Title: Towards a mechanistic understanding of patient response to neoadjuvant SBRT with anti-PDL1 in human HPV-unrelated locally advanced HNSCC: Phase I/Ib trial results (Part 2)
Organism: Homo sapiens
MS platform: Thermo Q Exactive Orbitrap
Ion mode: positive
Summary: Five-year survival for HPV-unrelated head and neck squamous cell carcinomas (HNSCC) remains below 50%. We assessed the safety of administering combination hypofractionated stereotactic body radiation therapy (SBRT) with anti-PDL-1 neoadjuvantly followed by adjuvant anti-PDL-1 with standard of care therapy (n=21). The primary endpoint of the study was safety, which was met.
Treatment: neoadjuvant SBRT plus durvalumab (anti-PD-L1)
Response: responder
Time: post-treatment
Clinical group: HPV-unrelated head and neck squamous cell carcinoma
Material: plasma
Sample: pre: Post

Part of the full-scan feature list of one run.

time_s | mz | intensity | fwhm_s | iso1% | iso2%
224 | 135.003 | 5.2e3 | 5 | - | -
224 | 127.086 | 5.0e3 | 2 | - | -
224 | 332.839 | 4.9e3 | 3 | - | -
224 | 132.987 | 4.8e3 | 4 | - | -
224 | 225.881 | 4.7e3 | 2 | - | -
224 | 192.138 | 4.7e3 | 2 | - | -
224 | 174.128 | 4.6e3 | 5 | - | -
224 | 280.821 | 4.6e3 | 2 | - | -
224 | 112.896 | 4.5e3 | 4 | - | -
224 | 266.849 | 4.5e3 | 3 | - | -
224 | 210.978 | 4.4e3 | 2 | - | -
224 | 318.845 | 4.2e3 | 2 | - | -
224 | 125.107 | 4.2e3 | 2 | - | -
224 | 389.973 | 4.1e3 | 4 | - | -
224 | 115.086 | 4.1e3 | 3 | - | -
224 | 138.102 | 3.8e3 | 33 | - | -
224 | 129.958 | 3.8e3 | 4 | - | -
224 | 200.949 | 3.7e3 | 3 | - | -
224 | 112.112 | 3.7e3 | 3 | - | -
224 | 73.076 | 3.7e3 | 4 | - | -
224 | 154.880 | 3.7e3 | 3 | - | -
224 | 167.923 | 3.7e3 | 3 | - | -
224 | 841.527 | 3.7e3 | 3 | - | -
224 | 604.311 | 3.7e3 | 4 | - | -
224 | 762.504 | 3.6e3 | 9 | - | -
224 | 210.888 | 3.6e3 | 3 | - | -
224 | 178.159 | 3.2e3 | 6 | - | -
224 | 794.507 | 3.1e3 | 2 | - | -
224 | 137.107 | 2.9e3 | 3 | - | -
224 | 173.941 | 2.8e3 | 2 | - | -
224 | 281.842 | 2.6e3 | 2 | - | -
224 | 560.501 | 2.4e3 | 4 | - | -
224 | 99.092 | 2.1e3 | 13 | - | -
224 | 151.123 | 2.0e3 | 4 | - | -
225 | 69.045 | 1.1e5 | 3 | 3 | -
225 | 132.003 | 8.3e4 | 5 | - | -
225 | 203.933 | 4.0e4 | 4 | - | -
225 | 136.112 | 2.2e4 | 3 | - | -
225 | 173.201 | 2.2e4 | 2 | - | -
225 | 194.154 | 1.2e4 | 11 | - | -
